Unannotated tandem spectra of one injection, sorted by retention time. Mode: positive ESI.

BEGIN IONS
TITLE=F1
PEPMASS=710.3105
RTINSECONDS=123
710.3096 100
622.0331 13
650.2898 6
651.2834 5
END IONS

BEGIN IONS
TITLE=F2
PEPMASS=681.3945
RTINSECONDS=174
244.1286 100
681.3937 38
438.2725 23
339.2034 23
240.1346 12
245.1307 10
410.2772 10
622.0258 9
147.0762 9
321.1938 8
340.2088 8
343.1969 7
439.2716 6
535.3236 6
241.1397 4
227.1013 3
411.2786 3
130.0517 3
END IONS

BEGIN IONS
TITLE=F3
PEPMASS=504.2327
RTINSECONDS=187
113.0588 100
334.1360 75
363.1343 46
333.1518 41
377.1808 40
299.1006 32
381.1464 31
378.1844 31
477.2313 28
311.0988 28
244.1301 25
293.0893 23
355.1952 22
379.1937 21
281.0907 21
423.1538 19
276.0966 19
321.1300 16
END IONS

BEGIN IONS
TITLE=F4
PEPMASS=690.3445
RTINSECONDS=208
474.2341 100
217.1204 78
456.2220 75
328.1637 58
690.3419 51
345.1918 40
318.1655 40
346.1757 35
475.2364 35
446.2407 33
226.1179 30
245.1268 27
457.2305 22
385.1827 21
672.3339 21
155.0806 20
403.1986 18
428.2280 18
END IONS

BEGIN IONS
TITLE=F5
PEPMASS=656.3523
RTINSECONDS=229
136.0751 100
582.3329 73
292.1282 67
181.0970 59
421.1704 40
169.1328 27
583.3351 23
197.1289 19
525.3146 16
293.1328 15
275.1003 15
264.1327 14
446.2673 14
258.1047 14
329.1909 11
230.1103 10
310.2102 10
446.7755 9
END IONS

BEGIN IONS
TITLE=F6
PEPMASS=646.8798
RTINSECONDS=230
244.1279 100
226.1548 16
173.1288 16
147.0743 14
245.1309 11
634.4286 9
438.3102 6
216.0982 6
325.2198 5
635.4252 5
644.0007 5
227.0961 5
566.3627 4
201.1225 4
136.0767 4
422.2689 4
70.0672 4
END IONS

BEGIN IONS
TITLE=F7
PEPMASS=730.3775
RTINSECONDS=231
489.2364 100
227.1010 78
340.1837 41
490.2394 30
242.1485 28
199.1084 16
263.1398 12
341.1902 11
131.1172 10
730.3768 9
468.2467 9
491.2463 8
228.1068 8
581.3309 8
225.1253 5
208.0935 5
86.0977 4
243.1287 4
END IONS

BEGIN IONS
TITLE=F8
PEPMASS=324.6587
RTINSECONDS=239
159.0904 100
120.0796 51
130.0618 15
160.0954 11
132.0785 10
70.0646 7
121.0824 7
187.0842 7
191.1151 7
239.1189 5
103.0521 5
147.0759 5
170.0577 5
227.0998 4
127.0876 4
258.1206 4
84.0452 4
219.1102 4
END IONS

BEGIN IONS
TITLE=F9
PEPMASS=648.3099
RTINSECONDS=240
244.1278 100
159.0906 35
147.0749 16
245.1296 11
430.2074 10
227.1016 4
219.1115 4
413.1783 4
160.0933 4
120.0786 4
648.3046 3
130.0535 3
70.0659 2
431.2112 2
191.1176 2
405.1896 2
END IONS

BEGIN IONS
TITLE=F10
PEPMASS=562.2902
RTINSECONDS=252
263.1368 100
120.0798 27
226.1532 26
536.2825 25
264.1397 18
373.2204 15
326.1680 13
70.0661 12
129.1009 12
389.2163 12
217.1317 11
181.0961 10
166.0851 10
537.2854 10
169.1319 10
245.1267 9
209.0888 8
197.1272 7
END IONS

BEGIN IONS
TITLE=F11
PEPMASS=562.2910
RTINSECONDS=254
263.1373 100
120.0794 38
226.1528 22
536.2840 19
129.1008 18
264.1387 16
326.1686 15
217.1311 15
373.2176 13
70.0664 11
169.1323 10
355.2059 9
209.0919 9
245.1277 9
197.1230 8
166.0833 8
303.1741 8
136.0750 8
END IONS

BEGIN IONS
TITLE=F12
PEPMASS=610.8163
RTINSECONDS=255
263.1367 100
217.1317 61
226.1541 38
245.1273 25
389.2156 22
326.1701 19
70.0657 17
264.1402 16
129.1014 13
169.1329 11
120.0795 11
166.0849 11
197.1262 10
218.1341 10
181.0966 8
209.0912 8
588.2993 7
489.2319 7
END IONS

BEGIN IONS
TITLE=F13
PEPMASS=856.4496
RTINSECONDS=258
417.1727 100
856.4531 37
213.1585 24
418.1768 22
440.2814 20
531.2192 17
284.1375 15
320.1219 13
256.1411 12
185.1626 11
228.1312 9
326.2424 9
532.2151 8
537.3364 6
644.2952 6
303.0959 5
344.1802 5
398.1828 5
END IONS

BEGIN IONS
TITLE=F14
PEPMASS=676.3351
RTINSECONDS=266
263.1366 100
226.1526 21
264.1398 17
376.1652 16
217.1315 14
166.0843 12
120.0798 11
389.2165 10
326.1680 9
245.1261 9
104.0524 9
201.1034 8
181.0956 8
676.3350 8
229.0992 8
209.0892 7
70.0654 7
129.1011 7
END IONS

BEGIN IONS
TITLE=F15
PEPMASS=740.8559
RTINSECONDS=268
263.1364 100
226.1531 25
217.1313 24
233.0928 22
264.1394 17
185.0901 12
714.3752 11
245.1256 11
261.0881 10
610.8150 9
611.3157 9
166.0850 9
326.1677 8
633.3340 8
167.0793 7
715.3826 6
374.1668 6
389.2163 5
END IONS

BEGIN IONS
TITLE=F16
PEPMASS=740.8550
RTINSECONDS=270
263.1357 100
233.0915 25
226.1533 24
217.1312 24
185.0896 18
264.1376 16
245.1257 14
714.3748 12
261.0878 12
326.1685 9
166.0840 9
389.2162 8
611.3210 8
167.0803 7
610.8127 7
70.0653 7
633.3318 6
715.3755 6
END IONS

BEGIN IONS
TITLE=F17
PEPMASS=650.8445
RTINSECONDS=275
230.1120 100
201.1209 41
337.2203 31
300.1892 22
365.2144 22
173.1261 21
183.1468 15
231.1119 13
245.1260 13
213.0846 12
252.1322 10
594.3215 10
609.3304 9
133.0595 8
217.1301 8
338.2259 8
155.0804 7
399.2032 7
END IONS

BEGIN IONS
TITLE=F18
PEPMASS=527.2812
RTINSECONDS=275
219.1471 100
120.0795 88
247.1419 62
136.0742 46
281.1462 25
235.1418 23
265.1516 23
220.1494 18
182.0794 17
171.1479 12
263.1364 10
248.1446 10
199.1419 9
283.1424 8
121.0832 8
72.0814 8
346.2097 6
236.1445 6
END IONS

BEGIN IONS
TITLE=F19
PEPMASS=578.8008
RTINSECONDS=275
404.7234 100
405.2263 55
390.7246 54
183.1491 45
342.1977 44
231.1667 37
150.0579 36
391.2280 28
447.2661 28
86.0947 27
356.1953 22
70.0647 20
197.1278 20
455.2617 19
211.1416 19
461.2668 18
447.7690 17
155.0815 16
END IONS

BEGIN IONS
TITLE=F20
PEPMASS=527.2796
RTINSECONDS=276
120.0788 100
219.1462 85
136.0735 50
247.1401 41
281.1456 21
265.1501 20
235.1405 19
182.0784 15
171.1455 11
72.0804 10
121.0820 10
220.1488 10
283.1403 9
263.1352 8
248.1425 8
199.1429 5
137.0759 5
346.2124 4
END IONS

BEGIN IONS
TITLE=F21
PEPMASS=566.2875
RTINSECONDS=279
258.1549 100
286.1494 41
241.1291 36
159.0895 30
259.1583 23
171.1454 15
170.0556 15
186.1252 15
213.1324 13
281.1436 13
130.0623 12
187.0824 11
287.1554 11
182.0797 8
199.1401 8
269.1244 5
136.0735 5
566.2916 5
END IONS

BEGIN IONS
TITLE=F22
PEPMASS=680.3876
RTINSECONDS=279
229.1505 100
311.1662 37
339.1613 36
230.1534 16
86.0957 13
452.2412 9
340.1642 8
226.0774 6
294.1418 6
342.2303 5
312.1705 4
424.2450 4
622.0134 4
453.2472 3
183.1467 3
70.0662 2
END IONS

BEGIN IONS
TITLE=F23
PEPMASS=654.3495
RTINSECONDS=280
247.1397 100
219.1452 87
120.0782 51
346.2077 38
647.3403 29
328.2193 27
248.1429 19
211.1392 17
446.2353 17
217.1300 17
446.7352 12
220.1484 11
183.1469 11
648.3403 11
651.4302 11
245.1237 10
227.0991 10
326.1646 10
END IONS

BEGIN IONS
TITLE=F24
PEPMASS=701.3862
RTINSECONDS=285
245.1092 100
246.1131 13
489.2307 7
200.1350 7
136.0700 6
699.3722 6
247.1133 6
244.1225 5
217.1262 5
439.1931 5
372.2362 5
END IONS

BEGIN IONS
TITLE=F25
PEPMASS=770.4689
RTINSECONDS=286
473.2682 100
474.2711 29
376.2169 12
199.1407 8
770.4675 6
572.3344 5
475.2728 5
245.1244 4
279.1663 3
342.1746 3
360.1856 3
171.1458 3
298.2075 3
197.1241 2
377.2214 2
395.2578 2
END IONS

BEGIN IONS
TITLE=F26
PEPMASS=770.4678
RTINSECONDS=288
473.2677 100
474.2711 27
376.2164 11
199.1399 8
770.4651 6
572.3312 6
245.1251 4
475.2724 4
171.1466 4
342.1741 3
298.2064 3
360.1850 3
197.1240 3
395.2559 3
377.2215 3
217.1272 3
279.1639 3
195.1075 2
END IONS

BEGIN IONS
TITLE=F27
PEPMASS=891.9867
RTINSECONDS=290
292.1231 100
891.9888 82
136.0734 72
421.1649 72
342.2330 49
181.0949 45
681.4050 28
211.1409 24
681.9078 24
293.1253 23
169.1317 22
422.1689 21
258.1046 20
197.1241 20
730.3666 19
275.0973 17
183.1464 13
826.4379 12
END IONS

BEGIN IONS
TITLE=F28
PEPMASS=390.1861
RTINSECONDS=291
193.0686 100
322.1243 43
390.1856 22
192.0603 14
198.1238 13
194.0708 10
323.1262 8
130.0618 6
165.0748 5
191.0525 5
162.0264 4
163.0585 4
199.1287 3
334.1230 2
END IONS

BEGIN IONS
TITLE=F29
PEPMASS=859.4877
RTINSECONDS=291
859.4910 100
258.1041 70
169.1302 54
230.1095 49
731.4431 46
730.9407 45
850.9844 45
197.1248 38
850.4832 38
441.3002 37
437.1991 30
454.2216 29
231.1658 28
615.8618 27
240.0936 27
567.3057 24
338.1296 21
310.2069 20
END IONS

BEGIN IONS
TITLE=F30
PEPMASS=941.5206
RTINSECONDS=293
941.5200 100
292.1237 74
421.1653 66
136.0734 39
441.3009 27
825.9403 22
730.3618 21
211.1405 20
181.0943 18
231.1651 17
731.4421 17
826.4390 16
422.1685 15
730.9374 15
882.4750 14
169.1312 14
197.1249 14
293.1267 13
END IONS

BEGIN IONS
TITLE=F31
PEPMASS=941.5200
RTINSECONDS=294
941.5208 100
292.1242 69
421.1651 59
136.0732 36
441.3002 26
181.0940 22
730.9410 20
730.3652 19
731.4423 18
617.2829 13
825.9405 12
826.4414 12
882.9811 12
231.1656 12
169.1304 12
293.1272 12
422.1676 11
197.1253 11
END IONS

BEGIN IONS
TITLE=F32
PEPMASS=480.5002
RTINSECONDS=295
136.0732 100
181.0940 33
292.1258 33
169.1311 22
147.0415 17
421.1660 13
86.0947 12
457.7239 10
338.1282 10
119.0461 10
445.2153 10
84.0429 9
275.1012 9
458.2306 9
70.0655 9
137.0790 8
264.1301 8
258.1026 8
END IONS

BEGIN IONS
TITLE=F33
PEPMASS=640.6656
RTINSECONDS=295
136.0737 100
173.1260 35
181.0936 29
292.1259 21
169.1296 15
137.0759 14
187.1413 14
275.0985 10
147.0422 10
201.1202 10
156.0755 9
183.1450 9
287.1098 7
86.0947 7
159.0923 7
202.0846 6
211.1404 6
182.0973 6
END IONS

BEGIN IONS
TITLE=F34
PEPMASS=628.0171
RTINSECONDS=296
136.0732 100
292.1235 61
181.0943 47
231.1664 43
421.1658 31
86.0948 27
169.1308 22
197.1254 18
275.0967 17
183.1468 16
293.1281 14
264.1297 11
137.0755 10
118.0847 10
211.1392 9
70.0631 9
185.1617 8
422.1691 8
END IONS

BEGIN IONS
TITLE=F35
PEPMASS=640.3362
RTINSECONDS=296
173.1256 100
156.0739 69
187.1408 47
136.0744 47
201.1200 46
110.0697 42
183.1463 32
211.1392 28
554.2338 28
215.1338 28
560.2189 27
159.0878 26
86.0941 23
287.1129 22
181.0958 19
284.1563 18
302.1666 17
274.1144 15
END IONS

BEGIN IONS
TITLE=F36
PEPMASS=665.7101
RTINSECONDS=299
136.0733 100
622.0179 92
231.1664 92
249.1551 88
405.2072 70
86.0950 64
169.1300 60
258.1046 58
534.2448 47
277.1507 40
183.1465 37
101.0692 33
197.1234 31
292.1223 25
70.0644 24
211.1410 21
241.0757 21
230.1109 20
END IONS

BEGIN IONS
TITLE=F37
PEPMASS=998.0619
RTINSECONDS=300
998.0639 100
534.2476 60
405.2079 56
258.1042 39
441.3008 34
249.1558 29
277.1503 24
843.4485 22
101.0695 19
730.9404 18
731.4435 18
292.1243 17
421.1656 16
535.2487 16
406.2091 15
211.1390 15
730.3646 15
882.4772 14
END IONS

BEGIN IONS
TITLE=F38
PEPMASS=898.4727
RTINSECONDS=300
725.4077 100
489.2312 76
583.3137 68
227.0990 61
726.4100 49
707.3983 38
331.1549 36
296.1922 36
626.3383 36
340.1818 35
230.1096 34
584.3172 26
395.2605 26
263.1389 24
708.3964 21
455.2572 21
490.2320 20
197.1241 16
END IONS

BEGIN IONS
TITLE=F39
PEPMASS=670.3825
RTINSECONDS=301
136.0733 100
199.1777 87
622.0252 71
292.1255 70
227.1698 68
183.1453 58
258.1056 46
647.3265 45
86.0947 38
169.1298 38
421.1652 38
181.0932 33
132.0992 26
342.2336 26
211.1417 25
405.2112 24
197.1248 23
518.2894 22
END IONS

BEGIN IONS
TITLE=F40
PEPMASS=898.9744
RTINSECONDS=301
725.4103 100
489.2285 87
227.0990 77
583.3138 75
296.1913 47
230.1088 44
626.3416 43
726.4088 42
340.1822 38
707.3989 37
331.1552 33
263.1367 32
584.3182 31
455.2578 27
490.2317 26
395.2590 24
199.1034 22
298.1718 22
END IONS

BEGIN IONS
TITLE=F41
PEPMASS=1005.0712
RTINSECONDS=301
1005.0703 100
647.3303 59
227.1717 47
421.1652 44
342.2331 43
292.1242 42
518.2905 28
136.0737 25
199.1777 24
648.3330 22
258.1031 20
390.2325 19
995.5878 17
341.1767 16
534.2477 16
211.1392 14
407.2566 13
619.3340 13
END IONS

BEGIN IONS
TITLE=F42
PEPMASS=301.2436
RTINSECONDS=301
84.0799 100
130.0836 73
147.1092 20
238.2120 11
131.0885 9
85.0828 6
129.0995 5
301.2434 5
95.0840 4
112.0738 3
137.1296 2
85.1009 2
END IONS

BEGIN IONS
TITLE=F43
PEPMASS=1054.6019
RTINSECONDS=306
1054.6011 100
647.3280 47
292.1236 25
421.1641 24
227.1709 23
441.2996 23
518.2882 18
648.3323 18
136.0730 15
199.1766 13
390.2313 13
956.5281 12
258.1034 12
534.2461 12
939.5223 10
619.3329 10
939.0212 10
843.4441 9
END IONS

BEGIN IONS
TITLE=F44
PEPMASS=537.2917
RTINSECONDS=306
136.0731 100
199.1767 38
181.0940 29
86.0949 28
169.1301 26
292.1236 24
227.1712 24
249.1546 12
102.0527 11
514.2660 9
70.0650 9
197.1259 9
457.7258 8
147.0415 8
421.1655 8
258.1039 8
230.1095 8
137.0755 8
END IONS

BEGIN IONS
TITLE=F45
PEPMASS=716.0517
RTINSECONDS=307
136.0734 100
199.1761 95
86.0950 58
227.1699 56
716.0495 51
181.0938 20
292.1259 19
231.1639 15
390.2363 14
678.0233 12
677.0231 11
421.1660 11
200.1813 10
639.6677 10
677.3613 10
228.1715 9
249.1540 9
197.1277 9
END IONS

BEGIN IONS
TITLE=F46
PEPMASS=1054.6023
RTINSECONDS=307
1054.6016 100
647.3283 71
292.1238 45
421.1645 43
227.1714 39
441.2997 37
648.3312 28
136.0730 28
518.2881 28
390.2327 23
199.1770 22
258.1041 21
534.2469 21
407.2579 15
619.3345 15
956.5322 14
939.5243 14
843.4448 13
END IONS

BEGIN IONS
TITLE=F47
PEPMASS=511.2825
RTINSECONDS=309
219.1452 100
120.0787 91
247.1394 48
265.1501 20
166.0835 16
171.1457 16
220.1478 14
72.0803 9
121.0820 9
199.1407 7
248.1438 6
346.2075 4
266.1526 3
167.0856 2
END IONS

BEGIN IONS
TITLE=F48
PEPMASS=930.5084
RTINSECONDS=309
231.1665 100
918.9964 74
862.4509 71
919.4966 70
862.9579 64
136.0730 61
441.3001 60
732.3798 54
169.1295 54
197.1256 53
421.1652 49
805.9119 44
292.1247 43
183.1466 42
258.1041 41
919.9968 40
863.4591 39
731.4449 36
END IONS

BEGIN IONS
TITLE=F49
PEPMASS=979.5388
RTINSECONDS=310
231.1662 100
136.0734 85
441.2968 68
169.1308 67
731.4413 62
961.0190 60
292.1236 59
960.5129 59
730.9366 53
903.9705 50
197.1236 50
818.7554 42
904.4749 42
961.5196 39
421.1660 38
819.0922 38
258.1023 36
120.0771 34
END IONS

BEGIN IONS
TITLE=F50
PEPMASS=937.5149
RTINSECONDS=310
231.1667 100
136.0731 80
933.5140 67
441.3006 64
169.1299 63
876.4701 62
933.0076 60
197.1253 56
730.9407 52
292.1248 48
819.9310 46
876.9730 45
820.4308 44
86.0957 42
934.0142 41
211.1394 39
746.3940 38
731.4440 38
END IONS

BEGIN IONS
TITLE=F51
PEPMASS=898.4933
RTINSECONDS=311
231.1656 100
855.4709 94
798.4258 91
798.9284 90
854.9722 88
136.0724 87
741.8823 78
668.3532 77
169.1309 60
197.1258 59
742.3851 54
292.1257 48
668.8533 45
855.9686 44
799.4268 43
86.0955 40
441.3001 38
258.1036 37
END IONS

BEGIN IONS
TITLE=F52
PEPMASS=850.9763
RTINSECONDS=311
437.1959 100
169.1309 90
231.1663 86
338.1281 69
409.2022 64
441.3019 53
183.1457 41
211.1408 39
550.2787 36
438.1984 32
324.2214 30
607.3022 21
197.1240 20
70.0641 17
339.1306 17
736.3908 15
410.2071 15
711.3843 15
END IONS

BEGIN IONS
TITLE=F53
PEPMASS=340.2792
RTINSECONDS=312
128.1409 100
340.2793 75
129.1441 8
154.1584 8
133.0992 5
END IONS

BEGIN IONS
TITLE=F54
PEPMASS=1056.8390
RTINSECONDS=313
169.1301 100
730.9408 99
231.1662 98
310.2064 97
197.1247 93
731.4440 88
136.0729 87
441.3013 82
292.1242 65
921.4958 60
120.0790 60
421.1632 57
731.9401 55
258.1043 53
922.1611 52
185.1619 47
615.8616 45
213.1554 44
END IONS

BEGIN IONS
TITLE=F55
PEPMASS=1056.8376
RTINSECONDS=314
169.1311 100
197.1251 96
730.9390 95
731.4414 95
441.3010 92
310.2076 91
136.0731 87
231.1666 81
213.1562 64
292.1244 63
921.8239 61
185.1618 60
421.1640 56
258.1043 55
921.4974 45
731.9460 43
86.0956 42
120.0781 41
END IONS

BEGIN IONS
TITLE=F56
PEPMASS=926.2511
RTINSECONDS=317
231.1660 100
410.2340 66
136.0726 65
723.8676 52
169.1304 49
910.4823 49
854.4434 43
441.3008 42
197.1254 42
292.1241 39
86.0950 39
853.9409 38
797.3995 38
910.9809 38
724.3679 36
258.1027 36
797.9030 31
421.1648 28
END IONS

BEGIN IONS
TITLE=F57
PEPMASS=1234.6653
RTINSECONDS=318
1234.6650 100
1121.0620 54
1120.5576 43
410.2328 37
441.3010 34
853.9410 32
1151.6678 30
1121.5625 30
854.4388 28
910.4821 27
910.9838 27
730.9401 25
797.4003 23
731.4371 23
723.8660 21
797.9019 21
1056.5441 21
1152.6827 20
END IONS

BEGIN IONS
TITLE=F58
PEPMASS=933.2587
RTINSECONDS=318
231.1666 100
136.0730 58
867.9555 54
339.1959 52
438.2629 52
169.1303 52
197.1248 46
924.4968 46
924.9982 45
441.2953 43
868.4568 42
292.1241 39
737.8851 39
738.3832 38
811.9156 37
183.1464 36
211.1403 35
811.4158 34
END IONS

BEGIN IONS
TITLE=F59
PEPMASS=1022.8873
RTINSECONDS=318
803.3953 100
803.8960 94
536.7742 88
593.3147 88
441.2996 81
730.9387 80
136.0733 69
406.7012 69
731.4417 68
480.2336 67
231.1659 65
537.2740 61
292.1244 58
593.8158 58
421.1641 55
480.7354 45
812.3933 44
169.1302 44
END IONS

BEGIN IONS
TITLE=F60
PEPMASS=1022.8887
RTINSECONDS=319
803.3932 100
803.8951 100
536.7770 86
593.3152 80
730.9409 80
136.0730 79
441.2990 79
731.4426 78
480.2349 75
231.1667 75
406.7008 59
537.2775 58
169.1307 56
292.1241 54
593.8153 53
421.1663 52
812.3885 46
258.1034 44
END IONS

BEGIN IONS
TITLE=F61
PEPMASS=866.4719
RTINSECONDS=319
231.1663 100
604.3074 83
519.2531 74
143.1148 70
604.8070 59
483.7351 55
519.7579 42
136.0725 41
734.3819 35
677.8383 35
592.7897 34
171.1111 34
197.1253 32
292.1245 32
734.8799 32
86.0954 31
484.2343 31
441.3000 31
END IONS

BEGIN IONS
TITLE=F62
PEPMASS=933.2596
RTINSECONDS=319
231.1658 100
136.0732 56
441.3014 52
169.1297 45
86.0952 36
197.1251 36
339.1982 36
868.4579 34
438.2657 34
292.1251 34
258.1045 32
731.4402 31
867.9625 30
143.1156 29
924.5010 29
925.0027 28
211.1400 27
421.1631 26
END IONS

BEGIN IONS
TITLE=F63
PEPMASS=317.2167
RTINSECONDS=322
244.1889 100
229.1663 83
246.1328 49
231.1091 27
256.1861 23
245.1946 17
213.0983 13
230.1687 10
180.1726 9
187.1200 9
210.1833 8
166.0506 6
247.1355 6
232.1104 5
149.0577 5
149.0266 5
74.0231 5
214.1031 4
END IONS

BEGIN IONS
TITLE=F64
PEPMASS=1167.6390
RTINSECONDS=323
300.1866 100
340.1557 91
840.4672 79
541.2918 69
840.9694 66
201.1197 59
471.3212 59
1038.0933 53
296.1936 46
566.3262 44
1075.5658 43
463.2449 42
841.4676 41
395.2594 40
453.2366 39
970.5065 39
523.2847 36
935.5500 34
END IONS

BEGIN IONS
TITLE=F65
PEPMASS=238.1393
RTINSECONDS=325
178.1197 100
136.1095 26
148.0746 18
179.1226 9
238.1389 9
109.0627 8
149.0754 5
137.0933 5
192.0774 5
150.1272 5
165.0668 4
121.0861 4
119.0824 4
108.0782 3
94.0633 3
135.1006 2
132.0402 2
162.0881 2
END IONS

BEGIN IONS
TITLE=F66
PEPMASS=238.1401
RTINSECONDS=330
178.1202 100
136.1094 19
148.0733 16
238.1384 10
179.1232 8
109.0620 7
119.0829 5
121.0859 4
150.1248 4
137.0925 4
135.1022 3
END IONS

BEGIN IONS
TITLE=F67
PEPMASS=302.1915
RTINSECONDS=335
130.0471 100
148.0570 48
102.0525 38
84.0433 36
95.0834 13
273.1302 5
131.0545 5
155.1404 4
END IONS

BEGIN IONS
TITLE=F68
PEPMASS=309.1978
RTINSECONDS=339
237.0963 100
219.0868 31
201.0771 13
183.0667 12
255.1059 10
238.1026 8
184.0663 4
END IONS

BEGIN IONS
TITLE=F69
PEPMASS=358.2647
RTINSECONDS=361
159.0733 100
113.0690 58
183.1721 15
95.0826 10
200.1977 7
70.0660 7
114.0713 7
114.0516 7
160.0779 6
141.0671 5
85.0982 4
109.0999 4
115.0849 4
165.1605 4
279.1150 4
END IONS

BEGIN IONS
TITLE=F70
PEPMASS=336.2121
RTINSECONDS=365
136.0737 100
165.0519 36
182.0795 20
123.0423 16
119.0466 11
147.0414 9
137.0759 6
166.0547 4
124.0462 3
91.0543 3
END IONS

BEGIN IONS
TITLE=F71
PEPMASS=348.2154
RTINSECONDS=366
284.2175 100
238.2117 42
149.0237 22
208.2034 19
166.0499 16
102.0522 8
239.2172 7
285.2213 7
148.9860 4
END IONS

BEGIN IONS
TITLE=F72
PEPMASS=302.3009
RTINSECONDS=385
302.3008 100
284.2882 18
106.0854 8
258.2724 3
120.0775 3
88.0692 3
END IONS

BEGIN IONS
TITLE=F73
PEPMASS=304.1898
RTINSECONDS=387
133.0296 100
150.0562 84
104.0512 68
256.1870 33
210.1823 16
102.0530 11
180.1721 9
155.1413 8
95.0844 7
257.1866 6
151.0594 6
106.0476 5
134.0328 4
71.0861 4
152.0524 4
302.3030 4
61.0127 3
120.0642 3
END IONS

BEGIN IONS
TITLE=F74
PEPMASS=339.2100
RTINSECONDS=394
196.1086 100
182.0794 40
339.2120 21
181.0862 10
197.1109 9
140.0676 8
281.0895 8
154.0650 6
125.0222 5
168.0787 5
337.1474 5
247.1161 4
END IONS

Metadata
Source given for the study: food metagenome
Mass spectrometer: maXis
Study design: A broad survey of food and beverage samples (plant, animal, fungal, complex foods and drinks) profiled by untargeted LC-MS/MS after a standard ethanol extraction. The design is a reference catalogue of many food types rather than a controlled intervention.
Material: Cheese_goat_semi_hard_or_soft
Extract: ethanol-water (19:1)
Setting: solid material, frozen
Method: C18 reverse phase UHPLC, ESI positive, Bruker maXis impact HD
Data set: GFOP - Food - Beverage - Data set 1
